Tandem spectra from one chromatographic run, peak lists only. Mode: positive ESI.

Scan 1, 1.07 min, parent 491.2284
Dominant, > 50 %: 491.230
Intermediate, 15–50 %: 59.063
Minor, ≤ 15 %: 473.353, 437.337, 432.222, 431.239, 430.994, 430.910, 389.146, 387.253, 371.213, 369.007, 323.115, 263.139, 249.183, 145.100

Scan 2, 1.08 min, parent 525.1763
Dominant, > 50 %: 525.178, 469.118
Intermediate, 15–50 %: 413.052
Minor, ≤ 15 %: 516.345, 453.275, 413.076, 367.241, 337.029, 313.001, 239.050, 237.086, 175.102, 175.018, 159.074, 141.071, 111.095, 83.057, 59.062

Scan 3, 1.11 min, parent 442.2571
Dominant, > 50 %: 397.198, 263.127
Intermediate, 15–50 %: 442.255
Minor, ≤ 15 %: 425.289, 407.310, 389.325, 327.288, 135.081, 129.057, 119.085, 111.042, 69.035, 59.063

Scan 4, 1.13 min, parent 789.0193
Dominant, > 50 %: 789.013
Intermediate, 15–50 %: 780.485
Minor, ≤ 15 %: 195.036, 177.111, 146.102, 89.064

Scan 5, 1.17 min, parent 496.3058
Dominant, > 50 %: 397.199, 263.125, 184.072, 100.114
Intermediate, 15–50 %: 443.302, 283.173, 186.078
Minor, ≤ 15 %: 479.356, 478.350, 478.309, 302.155, 185.071, 133.085, 119.087, 105.110, 83.085, 83.055

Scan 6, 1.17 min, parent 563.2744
Dominant, > 50 %: 563.280
Intermediate, 15–50 %: 195.037, 59.064
Minor, ≤ 15 %: 466.370, 421.186, 116.964

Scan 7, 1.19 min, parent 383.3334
Dominant, > 50 %: 383.328
Intermediate, 15–50 %: 301.143
Minor, ≤ 15 %: 366.305, 366.287, 349.271, 340.999, 338.996, 271.239, 197.137, 149.134, 81.071

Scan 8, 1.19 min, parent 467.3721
Dominant, > 50 %: 467.368
Intermediate, 15–50 %: 431.337, 413.330
Minor, ≤ 15 %: 449.358, 403.343, 377.315, 169.118

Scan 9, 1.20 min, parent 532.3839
Dominant, > 50 %: 532.381
Intermediate, 15–50 %: 515.356
Minor, ≤ 15 %: 473.213, 473.193, 452.399, 403.232, 321.250, 315.177, 277.215, 262.183, 233.191, 209.116, 177.113, 165.093, 162.957, 133.084, 121.063, 89.061

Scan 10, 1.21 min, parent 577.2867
Dominant, > 50 %: 577.285
Minor, ≤ 15 %: 560.397, 560.372, 518.328, 456.945, 456.801, 448.276, 419.181, 322.234, 278.219, 277.208, 233.192, 180.905, 133.085, 59.063

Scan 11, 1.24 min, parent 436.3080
Dominant, > 50 %: 436.305, 427.797
Intermediate, 15–50 %: 419.309, 401.301, 383.291, 306.141, 221.142, 194.017, 193.013, 149.023, 133.087, 89.060, 85.100
Minor, ≤ 15 %: 401.329, 313.210, 165.015, 127.108, 121.065

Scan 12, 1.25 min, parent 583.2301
Dominant, > 50 %: 583.232
Intermediate, 15–50 %: 371.046, 195.036
Minor, ≤ 15 %: 523.325, 503.339, 389.060, 275.281, 59.071, 59.062

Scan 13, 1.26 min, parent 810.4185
Dominant, > 50 %: 616.172
Intermediate, 15–50 %: 793.526, 397.200
Minor, ≤ 15 %: 807.946, 667.393, 557.180, 557.156, 414.220, 309.192, 291.233, 273.217, 263.129, 247.205, 177.116, 133.085

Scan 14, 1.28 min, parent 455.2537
Dominant, > 50 %: 455.252, 59.063
Minor, ≤ 15 %: 419.346, 401.337, 377.344, 321.241, 177.127

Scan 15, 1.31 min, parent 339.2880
Dominant, > 50 %: 339.287
Intermediate, 15–50 %: 265.246, 256.964, 158.997
Minor, ≤ 15 %: 279.055, 274.982, 256.987, 219.010, 159.035, 114.958, 98.978, 79.058, 55.058

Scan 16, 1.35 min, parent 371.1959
Dominant, > 50 %: 371.199
Intermediate, 15–50 %: 195.035, 159.023, 116.967
Minor, ≤ 15 %: 355.072, 353.317, 336.304, 329.003, 268.257, 232.987, 215.088, 184.856, 135.119, 116.974, 95.084, 77.037, 59.075, 59.063

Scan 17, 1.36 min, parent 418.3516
Dominant, > 50 %: 418.353
Intermediate, 15–50 %: 401.218, 383.321, 355.283
Minor, ≤ 15 %: 373.295, 157.138

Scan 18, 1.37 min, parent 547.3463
Dominant, > 50 %: 547.347
Intermediate, 15–50 %: 530.377
Minor, ≤ 15 %: 529.328, 486.351, 486.202, 426.991, 404.243, 404.222, 403.241, 403.212, 292.237, 291.226, 248.211, 247.201, 184.073, 133.082, 105.114, 86.099

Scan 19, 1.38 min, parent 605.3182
Dominant, > 50 %: 605.319
Minor, ≤ 15 %: 588.382, 547.358, 546.340, 411.044, 395.057, 217.017, 104.104, 59.064

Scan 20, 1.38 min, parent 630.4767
Dominant, > 50 %: 630.474
Intermediate, 15–50 %: 613.452, 459.277
Minor, ≤ 15 %: 613.517, 572.347, 572.326, 542.308, 504.977, 297.228, 281.245, 279.230, 184.076, 177.115, 133.089, 131.072, 89.062

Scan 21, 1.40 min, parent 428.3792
Dominant, > 50 %: 277.143, 59.063
Intermediate, 15–50 %: 411.213, 411.190, 411.174
Minor, ≤ 15 %: 133.099, 121.063, 69.032

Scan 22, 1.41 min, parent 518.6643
Dominant, > 50 %: 455.186, 184.077
Intermediate, 15–50 %: 465.160, 459.238, 329.285, 319.200, 195.034, 122.083
Minor, ≤ 15 %: 502.326, 501.305, 104.108

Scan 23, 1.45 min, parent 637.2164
Dominant, > 50 %: 637.220
Intermediate, 15–50 %: 620.434
Minor, ≤ 15 %: 619.455, 619.429, 577.381, 540.313, 539.811, 520.340, 493.279, 456.187, 293.240, 292.235, 291.236, 248.209, 247.204, 177.110, 133.087, 59.062

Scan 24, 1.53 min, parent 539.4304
Dominant, > 50 %: 539.432, 521.420, 503.406
Intermediate, 15–50 %: 522.438, 504.412, 391.351
Minor, ≤ 15 %: 522.414, 486.398, 485.403, 479.316, 467.388, 455.184, 393.371, 391.149, 379.280, 375.356, 345.278, 343.268

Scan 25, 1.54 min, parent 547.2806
Dominant, > 50 %: 530.376
Intermediate, 15–50 %: 547.278, 404.233, 184.073
Minor, ≤ 15 %: 529.369, 403.234, 336.258, 292.234, 291.231, 248.208, 247.204, 185.076, 177.111, 165.091, 133.085, 121.064, 89.060, 59.063

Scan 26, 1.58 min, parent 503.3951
Dominant, > 50 %: 486.350
Intermediate, 15–50 %: 360.210
Minor, ≤ 15 %: 359.207, 336.266, 292.236, 291.233, 248.208, 247.206, 209.118, 178.114, 177.112, 166.094, 165.091, 134.089, 133.085, 122.067, 121.064, 89.060

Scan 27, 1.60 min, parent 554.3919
Dominant, > 50 %: 496.340
Intermediate, 15–50 %: 184.074
Minor, ≤ 15 %: 554.389, 537.414, 519.401, 478.329, 104.107

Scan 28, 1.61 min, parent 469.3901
Dominant, > 50 %: 469.387, 433.366, 415.359
Intermediate, 15–50 %: 397.342, 349.341, 291.231
Minor, ≤ 15 %: 416.319, 405.372, 367.352, 349.166, 331.336, 327.249, 273.266, 263.241, 251.250, 149.135, 121.097, 109.102

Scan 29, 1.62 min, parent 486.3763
Dominant, > 50 %: 486.380, 469.387
Intermediate, 15–50 %: 433.370, 415.359
Minor, ≤ 15 %: 451.376, 441.316, 426.237, 405.377, 397.339, 391.361, 367.358, 359.207, 349.341, 335.296, 315.183, 291.230, 145.100, 133.098

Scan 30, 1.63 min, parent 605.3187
Dominant, > 50 %: 605.320, 547.359
Intermediate, 15–50 %: 546.359
Minor, ≤ 15 %: 588.410, 529.355, 520.331, 447.258, 411.051, 306.250, 258.108, 217.017, 195.048, 185.078, 184.072, 177.111, 133.085, 104.106, 59.063

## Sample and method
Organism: Homo sapiens
Study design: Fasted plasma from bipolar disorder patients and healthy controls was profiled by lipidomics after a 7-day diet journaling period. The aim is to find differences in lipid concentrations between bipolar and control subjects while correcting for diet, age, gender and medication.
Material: fasted plasma
Clinical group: bipolar disorder (type I)
Method: positive mode QTOF
Project: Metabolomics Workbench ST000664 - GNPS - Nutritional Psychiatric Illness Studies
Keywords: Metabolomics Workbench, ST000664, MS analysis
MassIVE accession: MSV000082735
